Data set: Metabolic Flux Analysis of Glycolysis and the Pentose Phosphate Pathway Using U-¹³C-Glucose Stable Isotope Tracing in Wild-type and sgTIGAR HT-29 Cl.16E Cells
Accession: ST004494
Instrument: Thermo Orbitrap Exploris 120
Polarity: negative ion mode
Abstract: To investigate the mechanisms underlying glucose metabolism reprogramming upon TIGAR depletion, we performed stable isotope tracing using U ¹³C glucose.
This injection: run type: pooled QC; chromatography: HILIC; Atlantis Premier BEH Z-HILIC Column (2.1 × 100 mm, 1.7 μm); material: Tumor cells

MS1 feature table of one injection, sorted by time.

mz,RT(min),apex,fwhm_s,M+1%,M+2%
191.020,4.13,1.9e5,2,-,-
253.144,4.13,1.7e5,4,14,-
190.072,4.13,1.6e5,2,-,-
185.093,4.13,1.6e5,2,-,-
211.028,4.13,1.2e5,4,10,6
383.100,4.13,8.1e4,1,-,-
293.176,4.13,7.7e4,4,-,-
155.046,4.13,7.3e4,4,-,-
299.087,4.13,7.1e4,3,-,-
269.139,4.13,5.9e4,3,-,-
262.074,4.13,4.1e4,2,-,-
272.883,4.13,3.8e4,2,-,-
257.066,4.13,3.7e4,2,-,-
196.029,4.13,3.4e4,2,-,-
159.939,4.13,3.1e4,8,-,-
195.051,4.13,2.4e4,2,-,-
263.040,4.13,2.3e4,2,-,-
183.139,4.13,2.1e4,4,-,-
160.062,4.13,2.0e4,3,-,-
275.054,4.14,4.7e4,1,-,-
309.171,4.14,2.8e4,5,-,-
165.041,4.14,2.4e4,3,-,-
166.018,4.14,2.0e4,3,-,-
210.981,4.15,1.3e5,2,-,-
230.052,4.15,9.9e4,3,-,-
230.078,4.15,5.5e4,1,-,-
393.086,4.15,1.8e5,2,-,-
194.055,4.15,1.4e5,2,-,-
162.982,4.15,9.9e4,2,-,-
153.017,4.16,2.2e5,2,-,-
171.027,4.16,1.4e5,4,-,-
194.989,4.16,1.0e5,5,-,-
243.049,4.16,1.0e5,2,-,-
196.059,4.16,8.0e4,3,-,-
160.038,4.17,1.3e5,2,-,-
158.939,4.17,1.3e5,17,-,-
200.973,4.17,2.1e5,4,-,-
215.065,4.18,2.2e5,3,-,-
390.034,4.18,2.0e5,12,-,-
183.039,4.18,1.2e5,3,-,-
